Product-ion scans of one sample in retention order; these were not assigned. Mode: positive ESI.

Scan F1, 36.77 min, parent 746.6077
strong (>30%): 184.0220
medium (5-30%): 147.0120 184.9910 286.3430 287.3260 623.6091

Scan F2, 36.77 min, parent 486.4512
strong (>30%): 60.0110
medium (5-30%): 81.0830 88.8760 97.0051 102.1230 109.0660 131.8910 184.0310 202.1540 205.1691 209.0861 223.0790 244.1481 260.7711 357.7200 358.6711 359.0650 387.2470 402.6590 403.2160 426.3470 468.3311
weak (<5%): 122.9320 234.2530 284.1630 287.1340 345.2990 358.2680

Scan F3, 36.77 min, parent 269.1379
strong (>30%): 55.0131 56.9461 99.0191 99.9670 158.0590
medium (5-30%): 55.9021 68.9560 69.9620 70.9681 81.1090 83.0470 84.0471 85.0860 95.0740 97.1040 98.0730 107.0530 111.0980 121.0531 123.0641 147.0021 158.9341 169.1901 196.1850 200.0800 224.1381 227.9190 228.2570

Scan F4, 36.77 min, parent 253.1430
strong (>30%): 56.9191 69.0381 95.1040 99.0110 109.0690 141.0210 197.0470 229.0430 253.1410
medium (5-30%): 54.9520 66.9361 71.0200 81.0161 83.0201 85.0150 97.0581 105.0210 107.0100 123.1010 133.0600 135.0220 137.1680 155.0180 169.1020 179.0720 193.0690 211.0811 235.1290

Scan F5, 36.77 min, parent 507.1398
strong (>30%): 123.0371 353.9700 381.9780
medium (5-30%): 124.0010 212.1130 239.1740 272.8770 367.7450 396.0491 400.2780 411.2430 412.0251 423.8410 455.8680 465.8820 479.8860
weak (<5%): 70.9481 120.0640 137.0690 141.8390 172.9020 183.9310 285.8610 353.3950 368.1050 410.9310 424.2330 445.3930

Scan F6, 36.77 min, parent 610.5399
strong (>30%): 313.3290 339.1700 577.6240
medium (5-30%): 68.9840 80.9580 82.9930 94.9981 216.9980 223.1640 239.0981 262.1380 264.1211 265.1880 285.0561 299.1681 311.1920 355.0840 356.1470 356.9840 380.6711 381.0670 422.7140 428.9250 464.7570 471.3560 506.8741 512.8911 521.8080

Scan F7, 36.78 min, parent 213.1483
strong (>30%): 54.9880 56.9880 69.0350 99.0151 111.1460 140.9980
medium (5-30%): 67.0780 70.9581 79.0550 81.0331 83.0930 84.9720 95.0940 97.0331 109.1070 121.1430 126.1191 129.0610 131.0561 135.1580 139.1810 148.9640 152.9371 157.0780 167.0461 171.0100 184.9990 195.0910

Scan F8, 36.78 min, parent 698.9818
strong (>30%): 166.9810 221.0130 225.0791 239.0060 240.1500 295.0661 296.0331 299.0251 300.0321 370.0660 634.9920
medium (5-30%): 73.0850 148.9600 150.0530 222.0021 225.7770 226.1130 227.0611 280.9620 356.1431 369.2030 472.7690 514.8630 529.8430 532.8610 536.9590 556.9531 588.8700

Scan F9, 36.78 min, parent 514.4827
strong (>30%): 100.1240 356.8750 385.0780 426.8780
medium (5-30%): 70.9870 74.0481 95.9140 102.0900 193.2080 196.9280 355.7300 370.6511 372.3791 372.9880 374.8160 398.9280 402.9300 403.2450 429.6681 430.7950 441.9061 458.1360 458.4820 460.0171 463.0210 468.4450 472.8510 497.5040

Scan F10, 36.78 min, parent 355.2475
strong (>30%): 72.9211 91.0170 285.0330
medium (5-30%): 56.9511 97.0670 109.0510 149.0620 165.2010 175.1200 249.2050 267.1400 268.9840 277.1880
weak (<5%): 69.0120 70.9610 80.9920 83.1070 95.1250 99.0820 111.1380 147.0170 151.0880 153.1671 185.1360 193.0791 211.1080 221.0571 337.2000

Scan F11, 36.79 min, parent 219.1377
strong (>30%): 100.0441 111.0410 112.0210 156.0240 174.1370
medium (5-30%): 54.9021 55.9090 73.9760 80.9310 83.0880 83.9970 88.0681 89.0330 101.0371 101.9810 113.1110 127.1601 128.0471 129.0050 130.0691 147.0941 155.0140 159.9971 161.9920 172.2210 173.0041 175.9781 203.1040

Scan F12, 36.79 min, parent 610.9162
strong (>30%): 355.1150 356.2590 426.8531 511.0081
medium (5-30%): 73.0140 90.9800 148.9830 167.0870 222.1040 239.0280 240.0830 285.0410 286.2610 298.9150 378.7230 384.7140 415.9290 420.0670 441.8241 468.8661 472.8640 483.8410 514.5950 515.0000 515.8141 542.9410 575.5651 592.7200

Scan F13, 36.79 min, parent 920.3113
strong (>30%): 149.0500 221.0190 224.9920 239.1260 298.9630 776.6010
medium (5-30%): 167.0821 226.9270 238.7520 280.8160 295.1490 355.1340 369.0480 369.4430 388.7680 505.0060 505.4370 526.9830 528.2170 626.6830 651.4100 652.7260 713.3100 781.6660 817.7140 871.0060 874.4951 888.4030

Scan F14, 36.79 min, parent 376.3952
strong (>30%): 67.0761 74.0090 95.0610 97.1031 102.0980 109.0810 135.0840 147.0741 161.0700 171.0570 215.1870 243.1810 266.3020 267.2510 341.2200
medium (5-30%): 80.9100 85.1041 99.0141 123.0410 129.1481 133.0430 165.1460 174.9940 201.0380 229.2161 254.1580 302.1681 340.4120

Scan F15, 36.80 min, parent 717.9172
strong (>30%): 184.0560 385.8050 386.7030 428.8020 442.8501 470.8820 485.8010 512.8450 516.8840 544.9450 565.8570 580.8600 607.9431
medium (5-30%): 384.7220 400.7070 401.7251 426.8350 429.3011 443.8230 461.4500 495.4670 495.8951 517.5731 523.5181 523.8580 566.8100 581.3240 593.9670

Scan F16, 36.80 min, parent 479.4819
strong (>30%): 142.0060 227.1310
medium (5-30%): 57.0160 71.0190 80.9900 83.0950 87.9000 95.0970 121.0600 135.0810 139.1300 148.9490 163.0641 167.1281 167.8730 201.9570 219.1970 221.1670 222.1680 223.0251 237.2401 239.1281 240.0651 241.0720 298.0760 302.0120 371.9750 419.2380

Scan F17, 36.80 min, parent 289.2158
strong (>30%): 99.0510 121.0720 229.0970 271.1920 289.2191
medium (5-30%): 57.0440 68.9680 70.9780 73.0620 83.0861 84.9760 95.1101 105.1080 107.1100 109.0841 111.1331 123.1060 133.0911 135.1790 137.1240 147.1681 149.1650 150.9281 163.2041 164.9900 177.1470 214.9660 243.1500

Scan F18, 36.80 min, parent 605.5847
strong (>30%): 299.2050 346.3791 570.5911
medium (5-30%): 71.0420 81.0360 84.9980 97.0580 109.0560 135.1070 264.2620 272.2500
weak (<5%): 66.9820 95.1001 121.0270 123.0710 149.0960 225.2601 571.2740 587.6550

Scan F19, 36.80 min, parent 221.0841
strong (>30%): 148.9610
medium (5-30%): 56.9921 72.9161 91.0471 93.0640 121.0500
weak (<5%): 75.0090 83.0400 95.0871 107.0760 109.0740 135.1360 139.0050 163.0330 177.1820 205.1230 208.9400

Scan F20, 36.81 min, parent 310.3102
strong (>30%): 56.9900 59.0180 68.9240 83.0701 101.0301
medium (5-30%): 55.0280 60.0341 70.9951 85.1180 95.1200 100.1340 107.0341 109.1020 111.1240 114.1410 121.0501 123.0310 125.1280 128.1050 135.1210 141.9520 148.9410 151.0621 163.0891 190.9811 226.0830 265.1820 292.0191

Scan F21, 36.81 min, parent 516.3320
strong (>30%): 85.0501 119.0230 127.0631 327.1710 355.1270
medium (5-30%): 56.9220 89.0631 100.0431 101.8570 109.0800 123.0860 135.0360 184.1110 203.1580 256.1010 313.2591 318.8880 335.1920 404.2151 412.3320 415.1201 425.7440 427.2760 443.1840 455.9250 457.1010 460.2991 498.4740

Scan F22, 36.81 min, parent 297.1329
strong (>30%): 56.8931 81.1090 224.9610 227.1230
medium (5-30%): 67.0110 69.0550 70.9840 72.9380 83.0870 91.0191 92.9700 95.1050 97.0401 107.0130 109.0920 111.0700 121.0570 123.1001 133.0060 139.0490 181.1900 225.2720 226.1110 228.9130 261.1390 279.2320 281.2010 283.1201

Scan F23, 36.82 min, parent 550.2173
strong (>30%): 384.7550 426.7900 468.8911
medium (5-30%): 239.0460 240.1340 240.9640 356.7950 497.1720 510.8900
weak (<5%): 220.9821 222.0750 223.0670 227.0140 297.0310 297.9760 300.0171 355.8880 371.2480 441.1650

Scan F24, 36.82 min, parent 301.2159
strong (>30%): 54.9300 56.9681 69.0650 70.9911 83.0750 95.0190 97.0861 105.0451 109.0580 111.1531 113.0470 119.1591 133.1290 147.1430 159.0410 173.0240 175.1601 199.1950 255.2160 259.0600 283.0390
medium (5-30%): 80.9800 121.1600 155.9730 168.9490 171.2050 223.0900 265.1220

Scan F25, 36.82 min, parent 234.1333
strong (>30%): 111.0330 155.0230 173.0610 217.1310
medium (5-30%): 54.9940 56.9580 71.0180 82.9780 89.1010 101.0821 129.0790 147.0090 188.0541 199.1230
weak (<5%): 81.0380 84.9721 93.0691 122.1040 132.9471 147.9160 159.8400

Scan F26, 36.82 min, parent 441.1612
strong (>30%): 99.0471
medium (5-30%): 95.0950 159.0780 181.1071 265.2070 315.1090 352.1320 356.6640 357.1070 370.7550 381.2450
weak (<5%): 56.9550 68.9870 108.9760 199.0990 216.9200 354.7050 384.9210 385.3160 398.9720

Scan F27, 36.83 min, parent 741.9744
strong (>30%): 410.7080 452.8240 494.8491 509.8091 536.9170 618.9600
medium (5-30%): 183.9250 185.0510 397.8240 411.1930 441.0920 467.4940 467.8490 468.2260 469.3221 481.9130 495.3840 496.5341 503.8190 510.3070 523.2200 523.9310 552.9110 576.6411 577.0480 618.3730 619.4470 730.3701

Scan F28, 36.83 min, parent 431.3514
strong (>30%): 151.0000 164.9931 167.0240 360.9280
medium (5-30%): 57.0360 68.9700 71.0990 72.9830 73.9440 81.0610 83.0730 90.9631 95.0650 97.0620 119.0061 132.9420 135.0610 149.0610 150.0100 166.0811 177.0560 179.1190 193.0920 207.1191 235.1260 343.0881 344.8451 360.0320

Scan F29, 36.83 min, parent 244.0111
strong (>30%): 54.9390 83.0721
medium (5-30%): 72.9730 112.0350 129.9050 159.9950 188.0410 216.0790 226.1301
weak (<5%): 56.9621 69.0420 81.0470 95.0520 114.0681 141.0270 154.9840 163.1720 169.9401 184.1320 198.1390 209.1990

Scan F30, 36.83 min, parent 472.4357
strong (>30%): 88.0130 102.1400 127.0970 230.9380 231.2851 356.9360 384.3710 384.9120 437.1861
medium (5-30%): 71.0700 83.0400 85.1170 108.8910 123.1480 148.8670 167.1040 171.0981 185.1121 202.0161 213.1930 227.9911 237.2680 251.2440 267.2870 289.0961 430.3750 430.7880 454.3170

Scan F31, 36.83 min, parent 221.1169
strong (>30%): 73.0181 73.9920 92.0711
medium (5-30%): 56.9730 81.0740 86.8990 88.0180 95.0470 138.0621 152.0371 161.9550 166.0840 176.0681 180.0481 194.0501 203.9201
weak (<5%): 83.1090 96.9870 104.9100 134.1551 136.9051 143.8510 148.0341 208.1900

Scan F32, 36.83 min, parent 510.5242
strong (>30%): 104.1140 356.7540 384.6930 426.9081
medium (5-30%): 56.8980 68.9971 83.0000 95.1240 109.0700 123.1410 135.1180 149.0631 163.0410 184.0930 199.0510 218.8770 219.2791 223.1130 236.9520 255.2910 356.1040 371.0440 373.8430 380.8021 385.2231 454.7250 468.8500 493.3990

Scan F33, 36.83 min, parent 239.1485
strong (>30%): 56.9551 58.9250 220.0040 237.1730
medium (5-30%): 54.9391 68.9790 80.9640 83.0021 93.0931 96.0511 96.9590 105.1011 109.0211 121.0270 123.1660 134.9901 137.0670 141.0170 142.0591 149.0360 161.0800 163.1640 177.0550 179.0950 180.9661 191.0500 195.0980 201.1080

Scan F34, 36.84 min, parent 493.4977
strong (>30%): 68.9531 71.0361 95.0141 104.0170 184.0610 354.7190 383.0060 410.6760 476.4090
medium (5-30%): 54.9360 83.0300 84.0400 85.0250 97.1310 102.0750 123.1200 124.0881 135.0240 183.2040 210.1290 219.2430 223.1471 237.2751 270.1530 311.0880 352.3640 367.2801 411.3161

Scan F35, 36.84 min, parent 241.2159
strong (>30%): 54.9270 56.9880 69.0680 83.0570 84.9890 92.9791 95.0480 104.9850 109.0860 111.0741 120.9980 157.1270 185.0921 213.2021 223.1021
medium (5-30%): 66.9120 70.9970 81.0220 100.0721 114.1460 123.0831 135.0831 139.0271 149.1571 158.8730 162.9730 181.0581 195.1351

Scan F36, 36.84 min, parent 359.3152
strong (>30%): 99.0591 100.0360
medium (5-30%): 56.9860 177.0610 270.2000 341.2430
weak (<5%): 81.0540 95.0580 109.0630 123.0540 225.1380 226.0551 269.1281

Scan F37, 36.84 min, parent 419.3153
strong (>30%): 71.1000 85.0881 148.9740 149.9260 171.1420 172.1630
medium (5-30%): 56.9590 72.0640 86.0560 95.0121 109.1280 114.0060 122.1600 132.9131 150.9520 155.1260 171.8510 188.9931 210.0370 245.0560 276.8780 314.3340 375.1190 379.4181
weak (<5%): 163.9960 177.0290 289.3450 359.0280

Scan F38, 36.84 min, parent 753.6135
strong (>30%): 184.0520
medium (5-30%): 185.0381 186.0370 570.6620

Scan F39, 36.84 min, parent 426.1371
strong (>30%): 228.9890 271.0000 355.7860 383.7740
medium (5-30%): 71.0650 98.9611 101.0341 289.0020 349.0210 356.7470 369.6610 397.7930
weak (<5%): 56.9050 58.9271 83.9810 100.1070 138.0210 149.1950 246.9941 357.7761 358.8780 369.2630 373.3710 384.2850 390.2850 394.7640 409.0210 409.4311

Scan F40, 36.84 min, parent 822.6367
strong (>30%): 184.0540
medium (5-30%): 102.0301 639.5590 822.6321
weak (<5%): 86.0490 763.3790 763.6810

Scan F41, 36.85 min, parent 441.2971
strong (>30%): 99.1271 352.1111
medium (5-30%): 56.9880 159.0511 180.9350 315.1811 381.1920
weak (<5%): 71.0391 95.0800 135.0320

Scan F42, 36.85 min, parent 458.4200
strong (>30%): 127.1040 180.9660 203.0511 308.3380
medium (5-30%): 68.9061 70.9490 83.1071 84.9640 89.1110 109.1060 153.1460 183.9250 185.0430 199.0690 209.1581 229.0700 250.9470 282.6940 303.1760 315.1400 357.9390 359.0110 371.1710 398.1810 402.4530 441.4160
weak (<5%): 73.9730 94.9310

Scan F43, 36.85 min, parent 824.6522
strong (>30%): 184.1030
medium (5-30%): 85.9770 641.6091 765.3530 765.6620
weak (<5%): 537.2930

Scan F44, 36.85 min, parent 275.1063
strong (>30%): 104.9611 197.0591
medium (5-30%): 56.9770 69.0100 80.9630 83.0290 107.1261 109.1090 111.0350 121.1291 123.0860 133.1380 135.0990 147.0471 149.0020 159.0591 161.1660 163.1530 165.0151 173.0831 175.0320 187.1201 191.0871 201.0850 229.1031 257.0000
weak (<5%): 70.9560 137.1370

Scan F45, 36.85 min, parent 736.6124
strong (>30%): 184.0701 229.0600 449.2371 736.6140
medium (5-30%): 73.8950 186.1370 197.0391 213.0340 215.0680 231.2421 426.6861 465.3810 467.4420 495.2890 510.8080 538.1980 551.3010 607.5491 612.6151 619.6510 619.9670 658.7900 663.4921 701.3490 701.8760
weak (<5%): 230.8600 247.0601 491.7521

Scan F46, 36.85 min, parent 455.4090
strong (>30%): 231.0500
medium (5-30%): 56.9870 70.9490 95.0540 97.1190 100.9251 123.0170 125.0800 149.1500 167.0111 177.1250 213.2081 254.9910 285.0650 355.0121 357.1610 371.8831 385.3941 399.4830 413.6600 437.3300 437.9700
weak (<5%): 83.0920 85.0321 100.0630 143.1781 243.1011 362.7210

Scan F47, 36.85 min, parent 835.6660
strong (>30%): 184.0741 652.6151 776.6470
medium (5-30%): 86.0841 146.9390 185.1320

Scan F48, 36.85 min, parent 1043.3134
strong (>30%): 426.7440 468.8510 552.9950
medium (5-30%): 339.9620 356.7381 399.8160 441.0540 441.7100 443.2120 469.3560 483.7701 484.0881 484.8170 509.7401 510.9830 525.8391 526.7390 552.0230 562.8330 564.0700 570.6501 584.9510 592.8940 698.9440 699.2490 739.0421
weak (<5%): 442.8611 698.1220

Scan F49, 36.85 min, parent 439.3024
strong (>30%): 327.1350 383.1291
medium (5-30%): 56.9400 81.0140 85.0671 95.0981 379.3930
weak (<5%): 211.1761

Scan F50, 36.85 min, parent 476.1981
strong (>30%): 142.0831 372.0500
medium (5-30%): 88.0840 95.0220 111.0460 123.0151 124.9861 149.0201 167.0530 167.9840 202.0470 219.1891 222.8881 224.9430 226.1600 227.0041 228.0871 239.0250 239.8320 241.1000 285.0880 297.0380 298.1300 299.9550 300.9641 356.0240 371.2281 461.4950

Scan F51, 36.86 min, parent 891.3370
strong (>30%): 314.3751 623.4100 806.6431
medium (5-30%): 86.0210 95.1090 147.1221 173.0060 305.1160 464.8450 485.8600 492.3530 500.9801 502.1391 531.0781 537.2700 545.7360 570.3210 572.4891 578.5660 591.0120 621.4850 696.2440 747.4960 747.8410 806.2990 857.6830 859.4610 880.4280

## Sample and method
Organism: Homo sapiens
Acquired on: Orbitrap Eclipse
Preparation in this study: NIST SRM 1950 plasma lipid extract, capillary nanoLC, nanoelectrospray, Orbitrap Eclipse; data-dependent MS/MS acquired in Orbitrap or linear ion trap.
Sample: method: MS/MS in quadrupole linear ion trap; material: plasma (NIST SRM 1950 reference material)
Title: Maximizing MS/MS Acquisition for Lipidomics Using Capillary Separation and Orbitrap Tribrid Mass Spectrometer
